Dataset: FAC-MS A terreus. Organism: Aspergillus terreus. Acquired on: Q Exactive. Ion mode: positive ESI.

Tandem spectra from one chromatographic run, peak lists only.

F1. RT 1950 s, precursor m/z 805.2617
166.050 140
225.066 999
226.070 71
249.066 31
278.093 31
366.124 157
384.135 31

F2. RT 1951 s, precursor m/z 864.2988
196.061 261
210.076 368
225.066 999
226.070 106
228.087 95

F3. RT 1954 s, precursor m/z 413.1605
131.049 179
159.044 464
161.096 37
173.096 60
175.123 42
191.107 53
203.034 999
204.038 79
275.071 55
278.093 43
289.122 52
317.117 95
335.127 32

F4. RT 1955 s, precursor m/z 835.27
70.066 62
196.061 447
210.076 259
225.066 999
226.070 91
228.087 105
279.134 63
366.124 90

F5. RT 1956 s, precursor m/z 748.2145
196.061 665
210.076 191
225.066 999
226.070 54
228.087 115
366.124 48

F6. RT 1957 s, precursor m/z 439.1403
89.060 120
106.029 222
121.029 110
121.065 164
131.049 109
147.081 163
159.045 169
175.039 69
182.045 153
189.091 850
198.128 80
203.034 452
214.123 398
225.066 999
226.070 225
244.134 349
245.137 45
275.070 47
291.102 96
299.108 47
303.102 161
306.088 94
333.112 242
345.112 266
357.075 277
358.077 114
361.107 97
389.101 45

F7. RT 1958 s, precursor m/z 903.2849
196.061 714
210.077 227
225.066 999
226.070 55
228.087 121

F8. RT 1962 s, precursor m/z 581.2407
69.071 47
85.040 203
105.034 54
130.065 36
152.071 48
184.112 58
209.071 59
210.055 44
224.107 37
351.112 33
366.123 191
367.107 86
371.104 49
378.123 42
380.102 78
381.087 75
392.103 42
393.111 68
394.094 40
394.119 90
407.140 32
412.130 47
420.098 46
438.110 33
448.166 43
449.150 999
450.154 197
480.193 46

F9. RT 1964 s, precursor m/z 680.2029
225.066 66
249.066 341
261.066 92
278.093 258
323.118 163
366.124 999
367.127 123
384.135 119

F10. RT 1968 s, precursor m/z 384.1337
249.066 935
250.070 63
261.066 188
278.093 260
323.118 274
324.121 34
366.123 999
367.127 128
384.135 32

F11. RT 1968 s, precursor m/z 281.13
57.071 105
58.074 42
120.045 542
134.097 336
148.039 64
149.024 746
150.027 786
151.027 100
160.076 60
197.081 41
249.066 101
281.129 999

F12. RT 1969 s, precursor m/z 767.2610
225.066 52
249.066 250
261.066 70
278.093 256
323.118 153
366.124 999
367.128 123
384.135 163

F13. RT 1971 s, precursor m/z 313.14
91.055 999
92.058 34
149.023 466
267.065 38

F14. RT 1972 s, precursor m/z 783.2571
136.076 34
249.066 134
265.061 999
266.065 65
278.093 137
323.118 75
366.124 608
367.127 55
384.135 108

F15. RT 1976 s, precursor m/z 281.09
57.071 70
58.074 32
120.045 643
134.097 356
148.040 65
149.024 556
150.027 529
151.028 64
160.076 48
197.081 30
249.066 790
250.070 70
281.093 999

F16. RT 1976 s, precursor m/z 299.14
120.045 999
121.048 48
134.097 235
224.079 36
252.074 40

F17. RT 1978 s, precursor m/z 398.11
103.040 35
105.034 86
107.050 34
121.029 999
150.055 173
213.087 33
233.071 44
249.066 209
276.077 45
278.093 99
398.114 99

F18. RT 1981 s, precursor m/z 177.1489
59.050 777
95.086 33
121.102 58
146.024 198
149.024 999
150.027 64

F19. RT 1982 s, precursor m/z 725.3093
120.045 100
136.076 31
249.066 56
265.061 999
266.064 78
278.093 53
366.124 203
367.127 37
384.135 32

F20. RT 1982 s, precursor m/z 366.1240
88.076 53
249.066 999
250.070 61
323.118 111
366.124 552

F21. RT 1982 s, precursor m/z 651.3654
69.071 54
130.065 272
198.128 999
199.132 70
258.124 152
270.124 197

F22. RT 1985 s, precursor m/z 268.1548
95.086 33
98.985 207
131.049 342
173.096 999
174.100 64
191.071 74
233.117 635
234.121 34

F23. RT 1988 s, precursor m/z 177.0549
59.050 793
121.101 49
146.024 109
149.023 999
150.027 53

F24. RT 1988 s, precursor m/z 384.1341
249.066 982
250.070 86
261.066 193
278.093 282
279.096 32
323.118 276
324.122 42
366.123 999
367.127 160
384.135 37

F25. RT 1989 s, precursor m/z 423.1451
121.029 85
131.049 130
145.101 37
155.086 149
158.073 33
159.044 46
166.050 34
173.096 999
174.099 71
175.039 40
187.076 54
203.034 178
219.029 43
225.066 163
225.091 35
226.070 43
241.086 32
289.122 54
301.122 62
311.106 40
317.117 209
318.121 40
319.133 35
329.117 107
335.127 70
345.112 109
355.096 33
363.123 61

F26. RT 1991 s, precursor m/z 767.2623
249.066 268
261.066 70
278.093 251
323.118 137
366.124 999
367.127 115
384.135 151

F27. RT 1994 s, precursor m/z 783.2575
136.076 33
198.128 30
249.066 140
261.066 40
265.061 999
266.064 61
278.093 157
323.118 79
366.124 530
367.127 79
384.134 118

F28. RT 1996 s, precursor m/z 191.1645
57.071 158
59.050 999
73.066 35
101.060 37
105.964 61
110.009 34
128.020 57
145.102 39
149.024 109
149.953 34
150.027 144
173.097 83
174.055 42

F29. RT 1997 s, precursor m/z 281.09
57.071 75
58.074 39
120.045 56
120.081 48
134.097 28
149.024 620
150.027 632
151.028 63
249.066 800
250.070 70
281.092 999

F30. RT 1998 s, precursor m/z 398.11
105.034 115
121.029 999
122.032 43
150.055 184
202.050 59
233.071 33
249.066 195
265.061 42
276.077 41
278.093 99
398.115 104

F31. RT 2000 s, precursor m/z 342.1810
69.071 246
130.065 503
144.081 46
170.060 191
182.060 79
198.128 999
199.131 76
238.123 76
274.119 69
286.119 269

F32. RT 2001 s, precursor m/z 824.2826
249.066 233
261.066 80
278.093 278
323.118 125
366.124 999
367.127 83
384.134 386
385.138 44

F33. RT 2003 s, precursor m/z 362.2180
95.086 32
97.065 35
106.029 81
120.045 139
131.049 66
159.044 153
202.050 95
203.034 45
225.066 999
226.070 600
227.073 45

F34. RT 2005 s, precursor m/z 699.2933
69.071 35
86.061 153
200.131 43
201.115 52
210.067 89
228.077 89
229.085 140
230.093 127
239.118 116
242.093 384
249.066 59
249.102 38
260.103 59
266.129 139
278.092 68
281.153 30
298.155 999
299.159 93
316.165 51
323.117 41
366.124 289
367.126 34
384.135 75

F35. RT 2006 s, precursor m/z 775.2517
136.040 61
168.066 32
225.066 999
226.070 64
249.066 121
261.066 49
278.093 175
323.118 63
366.124 551
367.127 77
384.135 151

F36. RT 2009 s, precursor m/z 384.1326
107.050 48
136.076 49
249.066 936
250.070 69
261.066 211
278.093 557
279.096 41
323.118 272
324.122 30
366.123 999
367.127 121
384.134 103

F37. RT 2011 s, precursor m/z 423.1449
121.029 72
131.049 125
145.102 37
155.086 153
158.073 30
159.044 48
173.096 999
174.100 80
175.039 49
187.076 51
203.034 179
219.029 45
225.066 150
226.070 48
289.123 57
301.122 64
317.117 190
318.122 35
329.117 118
335.127 79
345.112 91
363.123 58

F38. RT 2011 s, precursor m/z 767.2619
249.066 257
261.066 68
278.093 992
279.096 69
323.118 147
366.124 999
367.127 109
384.135 344
385.138 34

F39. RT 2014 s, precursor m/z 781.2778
91.055 41
132.081 172
238.098 36
249.066 116
261.066 52
278.093 999
279.096 88
292.108 145
323.118 147
366.124 404
367.127 64
380.140 248
381.143 35
384.135 266
385.137 33
398.150 42

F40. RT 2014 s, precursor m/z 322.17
157.050 117
205.086 146
207.102 34
222.113 51
248.128 79
260.129 257
260.165 54
276.160 70
286.144 96
304.155 999
305.158 101

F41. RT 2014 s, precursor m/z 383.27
238.098 53
249.066 548
250.098 42
261.066 117
278.093 999
323.118 158
366.123 717

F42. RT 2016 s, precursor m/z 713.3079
86.061 147
132.081 87
200.131 47
201.115 38
210.066 93
228.077 99
229.085 105
230.093 126
239.118 115
242.093 359
260.104 62
266.129 142
278.093 99
281.129 31
292.109 75
298.155 999
299.159 70
316.166 69
323.118 59
366.124 122
380.140 117
384.134 157
385.138 51
398.150 71

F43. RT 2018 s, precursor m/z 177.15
59.050 796
107.086 36
121.102 55
149.024 999
150.027 73

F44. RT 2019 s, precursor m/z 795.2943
91.055 137
107.050 34
132.081 712
133.085 30
146.060 89
161.071 35
251.082 42
261.066 88
292.109 591
293.112 48
323.118 350
324.122 47
380.140 999
381.143 104
398.151 206

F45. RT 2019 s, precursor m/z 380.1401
59.061 36
91.055 372
131.050 37
132.081 999
133.084 40
159.044 106
202.050 95
323.118 374
324.122 56
380.140 522

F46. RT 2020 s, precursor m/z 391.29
136.040 43
149.024 399
225.066 999
226.070 284

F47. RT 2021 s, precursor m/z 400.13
91.055 321
92.058 142
105.034 103
107.050 47
132.081 999
133.084 668
134.088 48
146.060 350
147.064 180
161.071 48
249.066 87
250.070 43
251.082 47
252.085 77
261.066 122
262.070 206
265.061 62
278.093 46
292.108 197
293.112 505
294.115 109
323.118 68
324.121 637
325.124 173
340.117 49
366.124 90
381.143 502
382.146 179

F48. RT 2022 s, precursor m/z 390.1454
106.029 31
120.081 39
149.024 276
225.066 999
226.070 215

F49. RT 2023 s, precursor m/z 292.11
97.065 39
99.045 152
101.060 41
113.060 37
120.045 112
146.060 999
147.064 54
161.071 61
233.071 92
235.087 43
249.066 113
251.082 129
261.066 363
262.070 43
274.098 36
292.108 606

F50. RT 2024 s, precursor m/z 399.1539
91.055 290
92.058 42
107.050 44
120.045 40
132.081 999
133.084 188
146.060 311
147.064 57
161.071 46
249.066 45
251.082 71
261.066 161
262.070 61
292.108 416
293.112 163
323.118 396
324.121 229
339.113 33
380.140 277
381.143 195

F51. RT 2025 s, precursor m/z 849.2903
132.081 37
196.061 210
210.076 999
211.080 44
225.066 348
242.103 41
278.093 411
292.108 45
323.118 44
366.124 141
380.140 65
384.135 125
